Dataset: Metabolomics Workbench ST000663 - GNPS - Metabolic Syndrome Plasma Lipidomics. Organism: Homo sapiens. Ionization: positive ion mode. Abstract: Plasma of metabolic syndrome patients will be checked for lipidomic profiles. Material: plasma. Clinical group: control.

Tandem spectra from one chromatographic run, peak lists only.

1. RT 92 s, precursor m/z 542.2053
m/z, Abundance %
57.0727, 1
104.1078, 1
161.9930, 11
223.0518, 4
271.2029, 3
297.1230, 10
335.1903, 5
354.0478, 2
430.0889, 3
440.1044, 10
483.2475, 20
483.2818, 2
486.1482, 19
506.4281, 6
515.3200, 4
542.2042, 100

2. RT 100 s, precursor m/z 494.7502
m/z, Abundance %
104.1097, 7
117.0102, 12
147.0188, 6
165.0298, 12
183.0402, 16
184.0705, 24
184.0859, 3
229.0026, 35
237.1709, 4
271.0455, 6
379.0890, 5
379.1120, 10
417.1559, 4
419.2672, 13
430.3796, 4
431.1924, 21
435.1668, 100
441.3276, 4
441.3596, 7
449.1897, 9
458.3766, 6
459.2865, 6
459.3484, 9
472.7680, 13
476.3818, 9
477.2141, 66
477.2979, 10
477.3868, 7

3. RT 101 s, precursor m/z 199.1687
m/z, Abundance %
55.0577, 19
57.9383, 6
67.0561, 1
69.0727, 100
71.0529, 21
72.9585, 5
74.0954, 4
83.0867, 10
85.9407, 1
98.9624, 33
98.9769, 38
111.1194, 79
116.9474, 19
126.9698, 11
134.9599, 10
140.0043, 14
157.1009, 3
157.9731, 64
158.0137, 13
163.0869, 4
175.9936, 3
181.0837, 4

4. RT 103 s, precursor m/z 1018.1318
m/z, Abundance %
104.1075, 6
184.0734, 31
478.3292, 18
496.3402, 100
497.3297, 5
497.3572, 8
504.3455, 12
522.3550, 90
523.3575, 12
545.3348, 7
599.4416, 5
1014.4111, 8
1014.4504, 4
1018.1331, 31

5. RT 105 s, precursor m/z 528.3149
m/z, Abundance %
86.0966, 2
104.1074, 14
131.0083, 2
161.0175, 4
162.9447, 2
184.0732, 1
240.0986, 1
295.2390, 2
313.2708, 2
321.2034, 1
339.2910, 10
345.2987, 2
356.2988, 2
387.2886, 19
425.2625, 11
442.1367, 1
445.2718, 1
457.2050, 2
468.1700, 1
469.2910, 88
478.3242, 4
493.3737, 2
498.7832, 3
504.3456, 5
510.3018, 9
511.3236, 1
526.6771, 3
528.3192, 100

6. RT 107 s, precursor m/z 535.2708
m/z, Abundance %
59.0628, 29
59.0847, 1
104.1062, 6
179.1037, 2
184.0778, 1
209.0809, 3
240.0977, 1
256.9617, 9
256.9769, 4
293.2183, 3
307.1281, 1
414.9530, 15
414.9783, 3
445.2116, 3
491.2900, 5
505.3378, 5
505.7916, 2
517.3870, 1
518.2285, 4
535.2681, 100

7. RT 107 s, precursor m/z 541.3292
m/z, Abundance %
86.0971, 1
104.1085, 9
162.9474, 1
180.9545, 1
184.0730, 4
236.9904, 1
281.2550, 1
316.9534, 1
321.2101, 4
339.2833, 2
339.2971, 2
372.1885, 1
445.1942, 1
445.2140, 1
445.2935, 2
457.2039, 8
475.2225, 2
500.2075, 1
501.2312, 2
501.2581, 1
504.2740, 1
504.3422, 16
505.4254, 1
511.7914, 7
522.3506, 1
523.4271, 1
539.6108, 1
541.3295, 100

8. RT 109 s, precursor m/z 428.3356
m/z, Abundance %
57.0705, 2
71.0876, 4
85.1056, 2
88.1123, 4
89.0625, 11
102.1318, 2
121.0628, 13
121.0726, 6
133.0863, 4
135.1187, 1
147.0800, 2
165.0872, 7
165.0950, 3
177.1118, 2
209.1165, 11
261.2207, 9
271.1551, 100
305.2531, 3
411.2136, 2
411.3161, 93
428.3397, 64

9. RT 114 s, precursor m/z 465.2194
m/z, Abundance %
117.0698, 3
119.0853, 16
129.0690, 5
131.0834, 6
145.1001, 3
147.0219, 2
165.0462, 3
167.0622, 6
178.0791, 3
195.0447, 3
197.0705, 29
207.1163, 7
213.0503, 6
220.1222, 40
222.1374, 2
223.1440, 7
223.1608, 5
225.0618, 5
235.1482, 100
237.1635, 24
259.0165, 13
281.1083, 13
299.1216, 11
313.1344, 9
331.1476, 50
409.1201, 7
433.1437, 3
447.3648, 4

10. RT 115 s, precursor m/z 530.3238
m/z, Abundance %
86.0984, 4
104.1031, 7
104.1122, 9
105.0709, 9
136.9260, 10
162.9465, 20
202.0827, 3
358.3111, 8
389.3000, 65
471.2901, 10
474.1223, 19
489.2204, 15
492.3047, 20
493.3355, 24
512.2961, 20
512.3136, 47
530.3191, 100

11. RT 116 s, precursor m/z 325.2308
m/z, Abundance %
57.0346, 16
112.9929, 22
184.0717, 33
208.1757, 100
226.1866, 63
255.1591, 22
280.2612, 35
308.2606, 62

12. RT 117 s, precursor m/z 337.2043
m/z, Abundance %
59.0609, 4
122.9742, 12
139.0089, 2
150.9996, 5
156.9758, 7
170.9949, 11
182.9946, 2
185.0105, 5
197.0117, 4
216.9501, 2
225.0431, 4
225.1828, 4
234.9687, 2
279.0908, 15
319.1990, 100
320.2284, 7
335.1481, 14
335.1644, 29

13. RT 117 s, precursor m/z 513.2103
m/z, Abundance %
104.1073, 3
184.0739, 6
185.0777, 5
186.0761, 2
271.1631, 2
427.1352, 1
457.1517, 100
494.3555, 3
495.3926, 2
513.2161, 29

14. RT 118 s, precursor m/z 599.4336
m/z, Abundance %
104.1081, 8
163.1105, 6
179.1071, 6
184.0716, 10
185.0775, 4
219.1760, 12
319.1934, 100
337.2065, 25
346.1794, 11
364.1814, 10
364.1960, 3
435.1689, 11
436.2491, 4
470.2069, 3
470.2291, 18
479.1806, 5
492.3429, 10
508.2796, 6
511.3669, 7
512.3589, 16
526.2909, 31
529.3304, 10
531.2893, 8
539.3555, 3
581.2438, 5
581.3562, 3
581.3912, 3
599.4337, 29

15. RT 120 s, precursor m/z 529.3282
m/z, Abundance %
72.0831, 1
86.0984, 3
104.1086, 14
125.0014, 2
162.9472, 2
184.0729, 5
240.0975, 2
260.9224, 1
309.2235, 3
316.9439, 1
327.2231, 1
327.2896, 6
366.1869, 1
433.2080, 2
433.2706, 1
445.2037, 6
463.2127, 3
470.2790, 2
473.1292, 7
473.1514, 2
489.2250, 3
492.2718, 1
492.2874, 1
492.3390, 12
492.3633, 3
499.8004, 4
527.6241, 4
529.3297, 100

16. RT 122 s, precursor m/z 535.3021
m/z, Abundance %
104.1123, 9
119.0879, 12
184.0691, 3
195.0366, 15
237.1663, 32
238.1704, 17
256.9597, 8
256.9703, 18
274.9704, 4
329.2999, 12
414.9534, 100
432.9495, 9
433.2065, 14
475.1966, 14
475.2705, 5
475.3120, 34
476.2694, 26
510.3425, 5
517.3905, 5

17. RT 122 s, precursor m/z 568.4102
m/z, Abundance %
86.0975, 1
104.1069, 6
184.0731, 17
492.3436, 8
510.3542, 100
533.4456, 2
568.4089, 10

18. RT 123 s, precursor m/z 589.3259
m/z, Abundance %
59.0626, 13
259.0083, 2
485.1903, 12
510.3856, 2
571.4352, 4
589.3224, 100

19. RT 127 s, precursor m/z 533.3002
m/z, Abundance %
104.1089, 6
116.0626, 4
119.0853, 100
120.0884, 55
121.0945, 9
133.0642, 17
134.0668, 13
135.0723, 5
237.1569, 14
243.0997, 3
244.1064, 3
263.1255, 13
265.1923, 5
307.1195, 3
308.1208, 5
309.1212, 3
370.2256, 6
397.2038, 6
398.2144, 2
399.2036, 6
399.2191, 2
410.8958, 8
412.1794, 3
413.1908, 6
413.2069, 3
473.2686, 13
474.2631, 3
474.2816, 9

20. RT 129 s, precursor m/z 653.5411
m/z, Abundance %
59.0592, 12
59.0641, 6
122.0814, 2
123.0921, 100
127.0819, 4
184.0740, 29
477.1172, 12
495.0652, 12
495.0793, 29
511.1954, 8
517.1334, 4
531.2538, 4
533.2122, 9
593.1981, 23
593.2084, 9
593.3751, 27
597.0796, 20
597.0970, 79
597.1186, 15
622.2069, 5
653.5319, 10

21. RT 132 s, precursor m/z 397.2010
m/z, Abundance %
57.0778, 2
83.0491, 1
102.0656, 3
113.1295, 4
117.0691, 1
119.0857, 100
133.0603, 4
135.0802, 1
149.0227, 23
150.0249, 17
263.1252, 15
263.1381, 15
296.1875, 26
313.2014, 4
314.2113, 4
356.2112, 4
397.1986, 87

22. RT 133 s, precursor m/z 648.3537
m/z, Abundance %
117.1009, 3
118.0170, 1
118.0869, 100
119.0788, 5
133.0604, 2
184.0730, 4
397.1977, 6
468.1613, 10
531.2763, 31
554.2487, 3
554.2652, 17
588.1697, 15
588.3845, 19
595.4720, 3
606.4221, 7
631.0619, 6
631.4023, 6

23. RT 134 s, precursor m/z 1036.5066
m/z, Abundance %
119.0867, 4
133.0668, 1
263.1276, 2
307.1198, 2
397.2022, 6
411.1812, 3
489.2214, 1
531.2727, 100
547.2705, 2
548.2984, 42
1036.5083, 29

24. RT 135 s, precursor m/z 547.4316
m/z, Abundance %
59.0630, 13
86.0973, 2
146.9818, 24
147.9848, 2
263.1289, 2
341.3061, 8
342.3080, 31
364.2921, 2
487.2886, 21
488.2812, 100
505.3234, 2
545.6071, 4
547.4345, 6

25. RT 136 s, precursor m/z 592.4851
m/z, Abundance %
59.0632, 9
119.0865, 5
173.1291, 4
277.2104, 5
279.2300, 20
289.1458, 7
290.1547, 5
295.1949, 43
311.2128, 5
312.2264, 4
313.2056, 23
317.2520, 5
339.2487, 15
340.2560, 12
389.3474, 12
407.3227, 5
433.3353, 5
461.3588, 10
461.3732, 7
495.0724, 5
521.4337, 5
532.3474, 13
539.4479, 14
551.4338, 42
557.4570, 100
574.4498, 6
575.4669, 60
590.5763, 8

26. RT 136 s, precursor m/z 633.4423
m/z, Abundance %
102.1276, 2
103.0882, 3
119.0833, 1
133.0690, 1
256.9609, 1
274.9705, 1
281.2368, 1
299.1380, 3
299.2522, 1
353.2030, 4
355.2186, 2
377.1954, 1
377.2039, 1
453.1834, 10
471.1955, 7
513.2111, 3
531.2770, 4
573.2557, 1
573.3048, 1
573.3459, 3
573.3747, 1
573.4138, 16
591.4202, 1
591.4298, 2
615.4418, 1
616.3259, 2
616.5248, 1
633.4435, 100

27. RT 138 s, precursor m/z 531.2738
m/z, Abundance %
81.0345, 1
83.0504, 1
91.0567, 1
111.0443, 1
117.0696, 2
119.0863, 50
133.0665, 9
145.1089, 2
151.0734, 1
235.1470, 5
237.1618, 2
261.1146, 1
263.1217, 2
263.1362, 1
279.1168, 1
307.1056, 1
307.1240, 3
342.3102, 2
397.1935, 7
411.1720, 2
411.1904, 6
471.3052, 4
472.3056, 2
472.3273, 1
531.2734, 100

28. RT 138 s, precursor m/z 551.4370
m/z, Abundance %
119.0862, 31
120.0880, 14
129.0587, 4
133.0639, 3
134.0673, 5
135.0796, 5
175.0583, 4
184.0745, 10
235.1492, 5
236.1528, 4
237.1628, 22
237.1756, 5
238.1660, 25
244.0997, 5
279.1190, 4
280.1331, 4
295.1922, 34
297.1332, 7
298.1405, 11
309.1346, 5
310.1242, 7
313.2029, 24
400.2213, 12
414.1938, 17
478.1771, 8
533.2703, 3
534.2933, 100
551.4290, 22

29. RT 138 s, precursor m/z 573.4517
m/z, Abundance %
81.0694, 1
256.9617, 5
274.9785, 2
289.1435, 3
323.2717, 3
403.2287, 2
453.1836, 100
462.0208, 2
471.1907, 42
511.2204, 4
513.3191, 6
513.3287, 5
531.3497, 6
537.4207, 4
543.3516, 7
555.4114, 3
555.4277, 4
555.4506, 6
573.4469, 41

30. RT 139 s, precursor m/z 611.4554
m/z, Abundance %
184.0743, 12
277.2170, 11
278.2154, 7
279.2297, 36
280.2291, 15
280.2426, 15
295.1942, 100
295.2385, 7
297.2448, 8
313.2048, 54
313.2425, 12
315.2465, 8
331.2131, 11
355.2240, 14
374.3556, 8
390.3254, 8
404.3572, 14
524.3734, 77
540.4478, 9
551.4321, 75
558.4624, 39
569.4473, 15
575.4678, 7
576.4697, 81
593.4783, 7
594.4681, 11
594.4908, 23
611.4506, 25

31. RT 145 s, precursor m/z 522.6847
m/z, Abundance %
86.0985, 10
104.1074, 32
136.9298, 10
162.1323, 8
184.0734, 100
339.2875, 15
349.6852, 4
468.3855, 36
504.3368, 27
504.3640, 19
504.4014, 5
506.3701, 19

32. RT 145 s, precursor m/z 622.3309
m/z, Abundance %
104.1067, 5
162.9469, 1
184.0712, 6
282.0388, 1
323.2310, 6
445.7737, 1
447.2114, 3
447.2314, 2
459.2165, 4
459.2297, 1
465.2324, 2
503.2398, 7
506.2923, 13
521.2488, 3
562.3049, 4
562.3282, 12
622.3383, 100

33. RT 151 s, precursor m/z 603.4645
m/z, Abundance %
305.2771, 2
321.2096, 100
322.2654, 4
323.2740, 5
339.2212, 29
561.2412, 2
601.4991, 4
603.4647, 73

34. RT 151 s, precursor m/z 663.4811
m/z, Abundance %
184.0715, 2
320.1949, 1
321.2088, 100
339.2211, 32
357.2346, 2
381.2305, 8
399.2368, 1
603.3252, 2
603.4630, 79

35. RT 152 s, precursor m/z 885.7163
m/z, Abundance %
321.2100, 41
339.2201, 17
357.2279, 2
584.3916, 1
601.5248, 2
603.2914, 2
603.3141, 1
603.3347, 1
603.4631, 100
825.5305, 4
849.5432, 2
885.7198, 18

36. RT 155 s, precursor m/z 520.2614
m/z, Abundance %
129.0143, 2
147.0212, 15
175.0108, 2
321.0304, 33
377.0882, 100
377.1118, 12
433.1548, 44
433.1905, 3
447.1646, 9
503.2341, 94

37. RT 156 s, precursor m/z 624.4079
m/z, Abundance %
59.0616, 19
59.0655, 3
184.0694, 15
186.0769, 12
431.3609, 3
520.2050, 6
564.2969, 6
571.4251, 3
589.4731, 3
605.4171, 3
606.4052, 36
624.4150, 100

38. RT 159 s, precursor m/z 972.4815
m/z, Abundance %
525.1768, 3
581.2411, 16
637.3036, 100
654.3305, 26
972.4786, 16

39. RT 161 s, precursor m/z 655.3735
m/z, Abundance %
337.0257, 3
338.0289, 2
393.0880, 3
394.0917, 3
469.1176, 1
470.1218, 2
525.1807, 6
526.1846, 12
581.2429, 15
582.2452, 37
636.2585, 1
637.3051, 11
638.3065, 100
639.3145, 2

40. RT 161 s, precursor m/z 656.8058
m/z, Abundance %
337.0237, 2
338.0276, 2
339.0283, 1
393.0831, 1
394.0920, 2
395.0922, 2
470.1246, 1
471.1247, 1
525.1802, 2
526.1830, 6
527.1880, 10
581.2436, 2
582.2458, 12
583.2496, 43
637.3030, 4
638.3069, 4
639.3124, 100

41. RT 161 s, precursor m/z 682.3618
m/z, Abundance %
337.0377, 1
525.1776, 5
581.2457, 18
637.3051, 20
682.3614, 100

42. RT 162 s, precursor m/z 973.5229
m/z, Abundance %
525.1763, 3
526.1849, 2
581.2433, 19
582.2475, 12
583.2476, 2
637.3052, 100
638.3095, 77
639.3113, 21
643.3135, 1
654.3312, 24
655.3353, 18
656.3373, 5
661.3234, 1

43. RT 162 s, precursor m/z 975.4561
m/z, Abundance %
337.0279, 1
337.2904, 1
393.0838, 1
525.1773, 5
581.2426, 20
582.2496, 12
583.2539, 3
584.2618, 1
635.2665, 1
637.3054, 100
638.3082, 48
639.3102, 14
640.3132, 8
641.3199, 4
644.3406, 1
654.3261, 14
655.3238, 5
656.3271, 3
657.3339, 2
659.2875, 67
660.2881, 25
662.3203, 1
966.9459, 4
975.4613, 48

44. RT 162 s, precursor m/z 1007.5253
m/z, Abundance %
88.1147, 3
353.3312, 1
354.3482, 1
525.1776, 2
581.2379, 15
637.3075, 100
638.2818, 3
638.3287, 2
654.3292, 15
654.3547, 4
654.3814, 1
676.2593, 3
677.2651, 3
724.4054, 50
737.2833, 1
945.5281, 5
947.4738, 2
947.5062, 12
965.5420, 4
976.5093, 2
982.4085, 6
998.9083, 2
998.9449, 1
1007.5303, 15

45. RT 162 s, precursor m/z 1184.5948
m/z, Abundance %
119.0873, 3
133.0671, 1
263.1272, 2
307.1194, 3
397.2000, 6
411.1800, 3
531.2750, 100
548.2993, 11
637.3073, 8
654.3281, 2
1184.5974, 44

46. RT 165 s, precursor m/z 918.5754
m/z, Abundance %
282.2792, 3
525.1788, 4
581.2412, 27
637.3035, 100
918.5742, 63

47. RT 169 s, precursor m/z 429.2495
m/z, Abundance %
191.0172, 1
295.1949, 93
295.2170, 6
296.2070, 1
309.2036, 5
309.2173, 1
313.2056, 46
314.8610, 2
327.2188, 4
331.2210, 2
339.2223, 1
369.1783, 2
369.2304, 17
369.2429, 3
387.2232, 2
387.2662, 3
429.2511, 100

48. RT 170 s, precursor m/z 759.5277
m/z, Abundance %
184.0744, 14
228.2643, 4
229.1693, 3
281.0499, 7
282.0437, 5
295.1987, 24
313.2068, 6
356.0769, 3
369.2366, 9
429.2559, 83
430.0975, 6
447.2596, 7
489.2669, 6
504.1034, 3
532.3060, 10
607.4554, 2
619.4785, 10
625.4655, 4
655.2878, 8
655.4445, 10
699.3217, 5
699.3420, 21
699.4703, 9
699.5049, 42
699.5424, 4
723.4493, 4
742.4020, 16
759.5353, 100

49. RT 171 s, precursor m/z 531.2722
m/z, Abundance %
83.0510, 1
91.0548, 1
111.0427, 1
115.0541, 1
117.0694, 1
119.0859, 64
129.0575, 1
133.0653, 11
135.0803, 2
145.1082, 1
157.1010, 1
199.1134, 1
235.1460, 2
237.1630, 2
243.1031, 2
247.1335, 1
261.1138, 1
263.1286, 8
279.1227, 1
307.1181, 4
395.1844, 1
397.2020, 9
411.1795, 6
531.2725, 100

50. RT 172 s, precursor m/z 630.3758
m/z, Abundance %
100.1126, 19
119.0851, 22
133.0650, 3
223.0650, 2
261.1084, 5
263.1277, 4
297.0884, 1
307.1208, 6
355.0653, 10
397.2072, 11
411.1786, 2
411.1924, 3
463.0250, 3
531.2759, 63
613.3940, 3
630.3818, 100

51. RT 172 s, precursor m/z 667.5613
m/z, Abundance %
59.0603, 3
163.1060, 4
184.0717, 11
196.0702, 5
219.1686, 8
337.2369, 3
337.2576, 3
337.2945, 100
370.3512, 7
385.2140, 4
386.2285, 4
414.2560, 4
426.1579, 4
531.2544, 13
545.1678, 4
547.3581, 11
553.4206, 9
565.3604, 9
607.3340, 5
607.3566, 7
607.3835, 7
607.4230, 42
607.4481, 5
625.4083, 7
631.4316, 31
650.2183, 7
650.4037, 10
667.5676, 55
